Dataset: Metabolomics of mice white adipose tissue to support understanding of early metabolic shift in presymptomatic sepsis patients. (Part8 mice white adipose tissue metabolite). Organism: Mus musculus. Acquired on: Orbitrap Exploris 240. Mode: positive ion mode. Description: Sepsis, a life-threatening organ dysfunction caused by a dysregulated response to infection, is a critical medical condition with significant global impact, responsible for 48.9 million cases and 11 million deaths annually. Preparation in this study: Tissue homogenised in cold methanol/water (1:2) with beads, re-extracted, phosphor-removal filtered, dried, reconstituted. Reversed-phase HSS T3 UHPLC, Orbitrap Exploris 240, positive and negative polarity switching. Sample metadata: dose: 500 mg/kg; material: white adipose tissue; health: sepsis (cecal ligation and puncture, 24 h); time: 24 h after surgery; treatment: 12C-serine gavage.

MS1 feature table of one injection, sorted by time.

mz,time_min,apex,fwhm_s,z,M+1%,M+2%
303.289,14.08,2.4e5,8,-,-,-
650.307,14.08,9.3e4,49,-,-,-
177.112,14.08,6.2e4,7,-,-,-
331.889,14.08,6.1e4,5,-,-,-
521.829,14.09,1.0e5,24,-,-,-
517.778,14.09,1.0e5,78,-,-,-
213.160,14.09,7.4e4,59,-,-,-
253.946,14.09,6.9e4,14,-,-,-
684.203,14.09,6.6e4,17,-,-,-
391.342,14.10,9.1e4,7,-,-,-
230.183,14.10,8.5e4,20,-,-,-
573.358,14.10,6.6e4,16,-,-,-
187.096,14.10,6.5e4,11,-,-,-
129.048,14.10,6.0e4,18,-,-,-
408.368,14.11,1.9e5,7,-,-,-
568.442,14.11,1.0e5,12,-,-,-
359.243,14.11,7.7e4,114,-,-,-
193.159,14.11,6.7e4,22,-,-,-
121.954,14.11,6.3e4,13,-,-,-
167.070,14.11,5.9e4,5,-,-,-
135.969,14.11,5.8e4,12,-,-,-
347.316,14.12,1.6e5,7,-,-,-
518.369,14.12,1.0e5,9,-,-,-
532.710,14.12,6.1e4,12,-,-,-
184.144,14.12,5.7e4,5,-,-,-
364.342,14.14,1.8e5,7,-,-,-
206.988,14.14,8.2e4,66,-,-,-
199.133,14.14,7.6e4,74,-,-,-
125.107,14.14,6.6e4,10,-,-,-
439.379,14.14,6.5e4,5,-,-,-
384.838,14.14,6.2e4,5,-,-,-
632.277,14.15,2.4e5,51,-,-,-
109.065,14.15,9.2e4,171,-,-,-
379.282,14.15,8.6e4,13,-,-,-
148.097,14.15,7.3e4,16,-,-,-
513.416,14.15,6.6e4,12,-,-,-
593.442,14.15,6.5e4,9,-,-,-
233.175,14.15,6.4e4,26,-,-,-
192.008,14.15,5.7e4,13,-,-,-
719.703,14.16,6.1e4,7,-,-,-
369.384,14.17,7.3e4,35,-,-,-
467.301,14.17,6.6e4,5,-,-,-
481.891,14.17,6.2e4,16,-,-,-
445.288,14.17,5.7e4,3,-,-,-
297.279,14.18,1.8e5,12,-,-,-
150.112,14.18,7.5e4,23,-,-,-
237.148,14.18,5.7e4,7,-,-,-
633.280,14.19,8.6e4,3,-,-,-
716.437,14.19,6.9e4,6,-,-,-
157.084,14.19,5.7e4,9,-,-,-
185.154,14.20,8.3e4,74,-,-,-
524.416,14.20,8.1e4,7,-,-,-
330.009,14.20,7.7e4,3,-,-,-
197.117,14.20,6.5e4,28,-,-,-
595.371,14.20,6.2e4,7,-,-,-
491.309,14.21,8.8e4,38,-,-,-
549.455,14.21,6.8e4,9,-,-,-
455.288,14.21,6.1e4,7,-,-,-
470.811,14.21,5.8e4,5,-,-,-
202.144,14.22,5.8e4,5,-,-,-
315.253,14.22,5.7e4,12,-,-,-
128.964,14.22,5.7e4,6,-,-,-
141.001,14.23,6.2e4,31,-,-,-
135.969,14.23,6.2e4,8,-,-,-
268.227,14.23,6.1e4,5,-,-,-
522.753,14.23,5.8e4,9,-,-,-
434.853,14.25,6.9e4,5,-,-,-
158.118,14.25,6.8e4,9,-,-,-
431.777,14.25,6.8e4,18,-,-,-
617.384,14.25,6.3e4,5,-,-,-
93.070,14.26,6.5e4,12,-,-,-
614.484,14.26,6.3e4,12,-,-,-
340.394,14.27,5.7e4,8,-,-,-
587.868,14.28,6.4e4,18,-,-,-
332.289,14.28,6.0e4,5,-,-,-
554.410,14.29,1.1e5,25,-,-,-
694.496,14.29,7.4e4,13,-,-,-
595.372,14.30,8.8e4,12,-,-,-
551.345,14.30,7.3e4,14,-,-,-
130.123,14.30,5.7e4,5,-,-,-
213.185,14.31,7.1e4,55,-,-,-
297.242,14.31,6.5e4,12,-,-,-
256.300,14.31,6.1e4,9,-,-,-
350.326,14.32,6.9e4,36,-,-,-
361.222,14.32,6.0e4,14,-,-,-
610.184,14.33,5.9e4,9,-,-,-
496.421,14.34,7.3e4,5,-,-,-
422.311,14.34,7.2e4,21,-,-,-
215.126,14.34,7.0e4,23,-,-,-
760.464,14.34,6.8e4,32,-,-,-
376.820,14.34,6.2e4,9,-,-,-
565.855,14.35,7.7e4,15,-,-,-
469.296,14.35,7.2e4,26,-,-,-
153.127,14.35,6.7e4,26,-,-,-
89.964,14.35,6.2e4,32,-,-,-
215.070,14.35,6.1e4,9,-,-,-
177.112,14.35,5.9e4,7,-,-,-
269.174,14.35,5.7e4,9,-,-,-
179.143,14.35,5.7e4,11,-,-,-
535.335,14.37,8.6e4,19,-,-,-
591.496,14.37,7.0e4,32,-,-,-
457.329,14.37,6.6e4,9,-,-,-
455.288,14.37,6.3e4,4,-,-,-
313.310,14.37,6.3e4,9,-,-,-
244.227,14.38,8.5e4,16,-,-,-
326.147,14.38,6.7e4,13,-,-,-
172.170,14.39,7.6e4,50,-,-,-
439.379,14.39,6.8e4,20,-,-,-
156.102,14.39,5.9e4,4,-,-,-
435.347,14.39,5.8e4,6,-,-,-
142.123,14.40,6.8e4,14,-,-,-
319.284,14.40,6.8e4,14,-,-,-
241.143,14.40,6.2e4,17,-,-,-
647.559,14.40,6.0e4,9,-,-,-
210.110,14.41,7.2e4,5,-,-,-
175.036,14.41,6.5e4,18,-,-,-
230.183,14.41,6.2e4,10,-,-,-
268.227,14.41,6.2e4,11,-,-,-
553.116,14.42,8.7e4,9,-,-,-
407.186,14.42,8.5e4,11,-,-,-
117.018,14.42,6.9e4,5,-,-,-
143.107,14.42,6.7e4,7,-,-,-
417.336,14.42,6.6e4,5,-,-,-
158.962,14.42,6.4e4,11,-,-,-
623.388,14.42,6.2e4,4,-,-,-
380.337,14.42,5.7e4,7,-,-,-
371.226,14.43,8.4e4,17,-,-,-
278.246,14.43,5.7e4,6,-,-,-
341.268,14.44,7.5e4,7,-,-,-
245.051,14.44,6.9e4,11,-,-,-
566.570,14.44,6.7e4,29,-,-,-
475.173,14.45,8.3e4,13,-,-,-
506.191,14.45,7.4e4,7,-,-,-
206.988,14.45,7.1e4,12,-,-,-
135.102,14.45,6.8e4,7,-,-,-
67.054,14.45,6.1e4,9,-,-,-
700.261,14.47,6.3e4,23,-,-,-
220.935,14.47,6.1e4,8,-,-,-
397.271,14.47,6.1e4,9,-,-,-
691.351,14.48,7.0e4,38,-,-,-
244.227,14.48,6.0e4,5,-,-,-
356.279,14.49,1.5e5,7,-,-,-
521.773,14.49,8.1e4,32,-,-,-
716.437,14.50,8.3e4,20,-,-,-
250.188,14.50,6.8e4,8,-,-,-
265.179,14.50,6.5e4,7,-,-,-
332.290,14.50,6.1e4,15,-,-,-
187.133,14.51,8.5e4,45,-,-,-
103.050,14.52,7.9e4,86,-,-,-
230.183,14.53,6.2e4,16,-,-,-
152.969,14.53,5.9e4,9,-,-,-
246.243,14.53,5.8e4,9,-,-,-
380.337,14.53,5.7e4,17,-,-,-
804.489,14.54,8.1e4,10,-,-,-
470.812,14.54,7.0e4,22,-,-,-
187.096,14.54,6.4e4,17,-,-,-
529.333,14.54,6.4e4,5,-,-,-
233.175,14.54,6.2e4,17,-,-,-
143.107,14.55,6.1e4,9,-,-,-
609.881,14.56,6.8e4,15,-,-,-
489.314,14.57,7.3e4,5,-,-,-
543.842,14.59,8.5e4,5,-,-,-
369.384,14.59,8.2e4,33,-,-,-
97.101,14.59,7.7e4,16,-,-,-
313.177,14.59,7.5e4,30,-,-,-
481.891,14.59,6.3e4,20,-,-,-
319.284,14.60,6.1e4,5,-,-,-
269.174,14.60,5.8e4,5,-,-,-
334.308,14.61,1.2e5,15,-,-,-
477.301,14.61,9.7e4,36,-,-,-
601.374,14.61,8.7e4,7,-,-,-
114.055,14.61,7.7e4,5,-,-,-
579.361,14.61,7.1e4,13,-,-,-
522.753,14.61,7.1e4,5,-,-,-
297.242,14.61,6.6e4,9,-,-,-
402.358,14.62,6.5e4,18,-,-,-
119.086,14.62,6.2e4,9,-,-,-
158.962,14.62,6.1e4,5,-,-,-
207.174,14.62,5.9e4,5,-,-,-
152.107,14.62,5.8e4,16,-,-,-
192.009,14.62,5.8e4,7,-,-,-
144.102,14.62,5.7e4,20,-,-,-
199.133,14.63,7.1e4,31,-,-,-
397.272,14.63,6.1e4,8,-,-,-
422.311,14.64,7.3e4,11,-,-,-
454.767,14.64,6.1e4,7,-,-,-
376.820,14.64,6.1e4,7,-,-,-
467.301,14.65,6.3e4,12,-,-,-
70.073,14.66,8.3e4,32,-,-,-
570.457,14.66,7.2e4,19,-,-,-
225.185,14.66,7.1e4,72,-,-,-
313.310,14.66,6.5e4,17,-,-,-
244.227,14.67,7.0e4,10,-,-,-
719.703,14.67,6.7e4,22,-,-,-
631.393,14.68,1.0e5,11,-,-,-
471.796,14.68,7.3e4,6,-,-,-
513.416,14.68,6.7e4,32,-,-,-
601.374,14.68,6.5e4,8,-,-,-
130.123,14.68,6.2e4,3,-,-,-
111.044,14.68,5.7e4,4,-,-,-
496.421,14.70,7.0e4,15,-,-,-
653.407,14.71,6.5e4,13,-,-,-
253.946,14.71,6.1e4,20,-,-,-
337.932,14.71,5.7e4,28,-,-,-
477.301,14.73,8.7e4,6,-,-,-
804.489,14.73,7.6e4,7,-,-,-
207.138,14.73,6.3e4,7,-,-,-
551.345,14.73,6.1e4,11,-,-,-
350.327,14.73,6.0e4,11,-,-,-
355.286,14.74,7.3e4,9,-,-,-
121.954,14.74,7.1e4,3,-,-,-
469.295,14.74,7.0e4,5,-,-,-
153.127,14.74,6.2e4,15,-,-,-
73.969,14.74,5.8e4,20,-,-,-
439.379,14.74,5.8e4,8,-,-,-
609.881,14.75,6.3e4,5,-,-,-
196.126,14.75,6.2e4,13,-,-,-
168.102,14.75,5.9e4,14,-,-,-
106.086,14.76,7.5e4,8,-,-,-
154.123,14.76,6.0e4,11,-,-,-
700.427,14.77,5.9e4,7,-,-,-
367.281,14.78,2.5e5,7,-,-,-
327.289,14.78,8.2e4,5,-,-,-
716.436,14.78,6.8e4,6,-,-,-
573.358,14.78,6.6e4,15,-,-,-
345.300,14.79,1.2e5,7,-,-,-
197.117,14.79,8.0e4,28,-,-,-
288.290,14.79,6.1e4,11,-,-,-
67.054,14.79,5.9e4,4,-,-,-
786.601,14.79,5.8e4,22,-,-,-
287.269,14.81,8.2e4,82,-,-,-
472.780,14.82,8.6e4,40,-,-,-
192.008,14.82,7.1e4,11,-,-,-
184.133,14.83,7.1e4,34,-,-,-
158.118,14.83,6.2e4,13,-,-,-
158.962,14.83,5.7e4,9,-,-,-
148.977,14.84,6.2e4,7,-,-,-
152.969,14.84,6.0e4,11,-,-,-
412.378,14.85,2.6e5,8,1,29,-
336.326,14.86,5.7e4,5,-,-,-
719.703,14.87,6.0e4,5,-,-,-
135.117,14.88,7.6e4,88,-,-,-
305.245,14.88,7.5e4,5,-,-,-
155.047,14.90,6.5e4,3,-,-,-
265.253,14.90,6.5e4,7,-,-,-
300.290,14.91,1.6e5,9,-,-,-
229.199,14.91,7.9e4,7,-,-,-
154.123,14.93,6.5e4,5,-,-,-
148.097,14.93,5.8e4,6,-,-,-
